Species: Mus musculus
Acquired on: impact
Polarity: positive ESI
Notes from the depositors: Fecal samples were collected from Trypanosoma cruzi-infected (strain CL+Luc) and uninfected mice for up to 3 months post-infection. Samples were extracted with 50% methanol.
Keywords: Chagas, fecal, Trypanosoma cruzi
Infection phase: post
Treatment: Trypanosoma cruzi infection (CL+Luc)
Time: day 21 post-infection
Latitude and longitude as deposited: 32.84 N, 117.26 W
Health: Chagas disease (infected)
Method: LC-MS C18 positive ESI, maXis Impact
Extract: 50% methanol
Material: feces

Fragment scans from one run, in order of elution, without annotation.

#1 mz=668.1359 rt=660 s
+++, >30%: m/z 380.248 / 389.253 / 409.269 / 438.290 / 447.294 / 467.310 / 496.332 / 505.336 / 563.378 / 621.419

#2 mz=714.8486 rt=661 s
+++, >30%: m/z 117.095 / 175.137 / 447.295 / 482.316 / 505.336 / 563.377 / 593.387 / 621.419 / 679.461 / 709.469

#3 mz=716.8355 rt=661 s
+++, >30%: m/z 409.269 / 424.276 / 438.290 / 447.295 / 453.295 / 467.311 / 482.317 / 496.331 / 511.336 / 621.419

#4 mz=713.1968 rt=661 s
+++, >30%: m/z 117.096 / 175.137 / 424.275 / 447.294 / 453.295 / 467.310 / 482.315 / 505.336 / 511.337 / 679.460

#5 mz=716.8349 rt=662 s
+++, >30%: m/z 716.826
++, 10-30%: m/z 117.096
+, <10%: m/z 389.253 / 395.254 / 447.296 / 453.297 / 467.314 / 505.335 / 679.461 / 709.471

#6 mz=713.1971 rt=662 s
+++, >30%: m/z 117.096 / 175.137 / 409.270 / 419.266 / 447.296 / 453.297 / 482.317 / 505.336 / 679.460 / 709.474

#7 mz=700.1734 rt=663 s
+++, >30%: m/z 117.096 / 175.137 / 389.255 / 447.295 / 505.336 / 563.378 / 621.416 / 679.461 / 697.143 / 697.476

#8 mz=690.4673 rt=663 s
+++, >30%: m/z 667.458 / 667.792 / 668.128 / 668.462 / 686.807 / 687.142 / 687.472
++, 10-30%: m/z 668.793 / 687.807 / 688.471

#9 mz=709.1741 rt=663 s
+++, >30%: m/z 99.086 / 115.081 / 117.096 / 175.137 / 389.254 / 419.263 / 447.295 / 477.305 / 505.338 / 621.422

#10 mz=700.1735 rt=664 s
+++, >30%: m/z 117.097 / 175.138 / 389.254 / 433.282 / 447.296 / 505.338 / 563.381 / 621.423 / 665.452 / 679.465

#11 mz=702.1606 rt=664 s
+++, >30%: m/z 702.153
++, 10-30%: m/z 117.097 / 389.254 / 402.264 / 431.285 / 447.297
+, <10%: m/z 433.280 / 438.290 / 467.313 / 679.461

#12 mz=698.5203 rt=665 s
+++, >30%: m/z 117.097 / 175.138 / 389.255 / 431.281 / 433.281 / 438.293 / 447.297 / 505.337 / 563.379 / 679.462

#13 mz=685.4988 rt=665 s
+++, >30%: m/z 682.136 / 682.470 / 682.804
++, 10-30%: m/z 117.097 / 447.296 / 505.339 / 667.460 / 667.795 / 679.464 / 683.138

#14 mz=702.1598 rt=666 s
+++, >30%: m/z 702.153
++, 10-30%: m/z 117.097 / 438.293 / 447.298 / 460.306 / 489.326
+, <10%: m/z 389.255 / 402.264 / 431.285 / 505.337

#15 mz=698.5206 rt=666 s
+++, >30%: m/z 117.096 / 175.137 / 433.281 / 447.296 / 467.314 / 489.327 / 505.337 / 518.347 / 621.424 / 679.466

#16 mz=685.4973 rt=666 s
+++, >30%: m/z 117.096 / 389.255 / 447.296 / 505.339 / 621.424 / 679.463 / 682.137 / 682.470 / 682.804 / 683.137

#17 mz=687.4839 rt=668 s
+++, >30%: m/z 687.475
++, 10-30%: m/z 117.097 / 389.254 / 409.271 / 438.291 / 447.296 / 467.313 / 496.334 / 505.337 / 679.462

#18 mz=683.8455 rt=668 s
+++, >30%: m/z 389.255 / 438.291 / 447.295 / 467.311 / 496.335 / 505.338 / 563.380 / 621.421 / 679.461 / 682.136

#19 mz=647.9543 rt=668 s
+++, >30%: m/z 117.096 / 175.138 / 233.180 / 409.271 / 438.294 / 490.322 / 496.333 / 563.375 / 644.696 / 644.944

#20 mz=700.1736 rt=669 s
+++, >30%: m/z 117.096 / 175.137 / 389.253 / 431.281 / 447.294 / 491.318 / 505.336 / 621.418 / 665.445 / 679.458

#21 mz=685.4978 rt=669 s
+++, >30%: m/z 117.096 / 389.253 / 409.270 / 438.291 / 447.294 / 467.311 / 505.335 / 563.378 / 621.421 / 679.460

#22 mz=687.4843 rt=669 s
+++, >30%: m/z 389.253 / 409.269 / 438.290 / 447.295 / 467.311 / 496.332 / 505.335 / 563.377 / 621.418 / 679.460

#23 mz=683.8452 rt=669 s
+++, >30%: m/z 117.095 / 389.252 / 409.269 / 438.290 / 447.294 / 467.310 / 505.334 / 563.379 / 621.420 / 679.460

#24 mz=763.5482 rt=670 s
+++, >30%: m/z 99.086 / 117.096 / 157.126 / 175.137 / 233.179 / 389.255 / 409.269 / 679.461 / 681.440 / 737.501

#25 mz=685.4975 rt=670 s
+++, >30%: m/z 117.096 / 389.252 / 409.269 / 438.290 / 447.292 / 467.310 / 505.335 / 563.376 / 621.417 / 679.459

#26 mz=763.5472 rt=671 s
+++, >30%: m/z 99.085 / 117.095 / 175.136 / 389.253 / 439.279 / 447.293 / 497.325 / 505.334 / 679.459 / 739.477

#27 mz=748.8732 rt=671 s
+++, >30%: m/z 117.096 / 157.126 / 175.138 / 233.178 / 446.287 / 447.291 / 475.309 / 621.415 / 701.812 / 737.498

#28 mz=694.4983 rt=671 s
+++, >30%: m/z 117.095 / 157.126 / 175.137 / 233.177 / 433.279 / 447.295 / 491.320 / 505.336 / 563.375 / 679.457

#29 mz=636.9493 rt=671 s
+++, >30%: m/z 117.095 / 175.137 / 395.253 / 417.265 / 431.279 / 438.288 / 533.338 / 621.413 / 633.456 / 633.929

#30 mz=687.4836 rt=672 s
+++, >30%: m/z 687.474
++, 10-30%: m/z 389.253 / 409.270 / 438.291 / 447.295 / 467.311 / 496.332 / 505.336 / 563.378 / 679.462

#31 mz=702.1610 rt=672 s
+++, >30%: m/z 402.261 / 409.269 / 431.282 / 447.294 / 460.304 / 467.311 / 489.323 / 505.335 / 665.444 / 679.462

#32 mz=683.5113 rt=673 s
+++, >30%: m/z 389.253 / 409.270 / 438.291 / 447.294 / 467.312 / 496.331 / 505.335 / 563.378 / 621.419 / 679.462

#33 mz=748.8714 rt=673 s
+++, >30%: m/z 99.086 / 117.096 / 157.127 / 175.137 / 446.288 / 447.292 / 475.311 / 505.336 / 621.420 / 679.461

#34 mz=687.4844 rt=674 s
+++, >30%: m/z 389.253 / 409.269 / 438.290 / 447.295 / 467.311 / 496.332 / 505.336 / 563.378 / 621.420 / 679.461

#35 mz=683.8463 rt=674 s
+++, >30%: m/z 389.253 / 409.270 / 438.291 / 447.295 / 467.311 / 496.332 / 505.336 / 563.378 / 621.420 / 679.460

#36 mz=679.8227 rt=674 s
+++, >30%: m/z 117.096 / 175.137 / 389.253 / 409.269 / 438.290 / 447.294 / 467.310 / 505.336 / 563.377 / 621.420

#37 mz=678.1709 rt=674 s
+++, >30%: m/z 117.096 / 175.137 / 380.248 / 389.253 / 409.270 / 438.288 / 447.296 / 505.336 / 525.354 / 621.420

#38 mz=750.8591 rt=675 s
+++, >30%: m/z 117.097 / 388.246 / 417.266 / 438.290 / 446.287 / 447.295 / 475.309 / 504.332 / 505.334 / 621.417

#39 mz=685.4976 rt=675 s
+++, >30%: m/z 117.096 / 389.254 / 409.270 / 438.290 / 447.295 / 467.311 / 505.335 / 563.378 / 621.419 / 679.461

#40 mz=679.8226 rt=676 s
+++, >30%: m/z 117.096 / 175.137 / 389.253 / 409.270 / 438.290 / 447.294 / 467.313 / 505.336 / 563.377 / 621.419

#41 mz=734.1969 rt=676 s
+++, >30%: m/z 117.096 / 157.127 / 175.137 / 447.294 / 453.298 / 505.337 / 621.421 / 651.431 / 686.805 / 687.137

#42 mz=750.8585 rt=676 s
+++, >30%: m/z 750.848
+, <10%: m/z 117.096 / 417.267 / 446.287 / 447.294 / 475.307 / 504.329 / 621.418 / 679.460 / 737.499

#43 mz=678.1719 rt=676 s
+++, >30%: m/z 117.096 / 389.254 / 409.270 / 438.291 / 447.294 / 467.310 / 505.335 / 621.418 / 674.703 / 674.946

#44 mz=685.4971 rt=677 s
+++, >30%: m/z 117.096 / 389.253 / 409.270 / 438.291 / 447.294 / 467.311 / 505.336 / 563.378 / 621.419 / 679.460

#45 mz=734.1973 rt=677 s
+++, >30%: m/z 117.096 / 175.137 / 419.264 / 424.274 / 447.294 / 467.311 / 482.315 / 505.337 / 621.420 / 679.460

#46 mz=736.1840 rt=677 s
+++, >30%: m/z 117.096 / 424.276 / 438.290 / 447.295 / 453.296 / 467.311 / 482.318 / 511.339 / 679.461 / 709.471

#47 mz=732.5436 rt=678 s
+++, >30%: m/z 117.096 / 175.138 / 424.276 / 438.291 / 447.294 / 453.296 / 482.318 / 505.335 / 621.419 / 709.472

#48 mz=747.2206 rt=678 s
+++, >30%: m/z 117.096 / 175.137 / 380.248 / 438.291 / 446.289 / 447.295 / 475.310 / 504.331 / 505.336 / 687.475

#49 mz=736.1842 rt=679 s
+++, >30%: m/z 117.096 / 395.254 / 424.274 / 438.291 / 447.296 / 453.295 / 467.310 / 482.317 / 679.462 / 709.473

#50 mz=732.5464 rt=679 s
+++, >30%: m/z 117.096 / 175.137 / 395.254 / 419.264 / 424.274 / 447.294 / 453.296 / 482.318 / 621.423 / 679.463

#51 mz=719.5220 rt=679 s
+++, >30%: m/z 117.095 / 175.137 / 438.289 / 447.296 / 460.305 / 489.322 / 496.333 / 505.336 / 621.418 / 679.462

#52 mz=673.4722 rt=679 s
+++, >30%: m/z 99.087 / 108.090 / 117.096 / 157.127 / 175.137 / 233.181 / 447.292 / 505.341 / 563.376 / 621.418

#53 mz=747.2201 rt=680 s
+++, >30%: m/z 117.096 / 175.136 / 446.285 / 447.295 / 475.308 / 505.335 / 621.420 / 721.161 / 721.500 / 737.498

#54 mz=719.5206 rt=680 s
+++, >30%: m/z 117.096 / 175.136 / 389.252 / 438.291 / 447.293 / 489.323 / 491.320 / 505.340 / 621.418 / 679.462

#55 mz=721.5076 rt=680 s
+++, >30%: m/z 117.096 / 380.248 / 389.252 / 433.281 / 438.290 / 447.296 / 460.307 / 467.313 / 489.323 / 505.336

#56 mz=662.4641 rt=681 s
+++, >30%: m/z 117.097 / 133.091 / 157.127 / 233.179 / 432.273 / 497.317 / 504.332 / 584.385 / 628.417 / 659.936

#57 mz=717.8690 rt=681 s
+++, >30%: m/z 117.096 / 409.272 / 431.283 / 433.279 / 438.290 / 447.296 / 460.303 / 467.313 / 505.335 / 679.460

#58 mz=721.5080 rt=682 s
+++, >30%: m/z 117.096 / 380.248 / 431.282 / 438.292 / 447.295 / 460.303 / 467.311 / 489.322 / 518.345 / 679.462

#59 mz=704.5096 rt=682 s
+++, >30%: m/z 438.291 / 467.311 / 505.337 / 563.379 / 679.462 / 686.805 / 701.481 / 701.813 / 702.148 / 702.486

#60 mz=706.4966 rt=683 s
+++, >30%: m/z 389.254 / 409.270 / 438.289 / 447.295 / 467.311 / 496.332 / 505.337 / 679.461 / 686.807 / 687.140
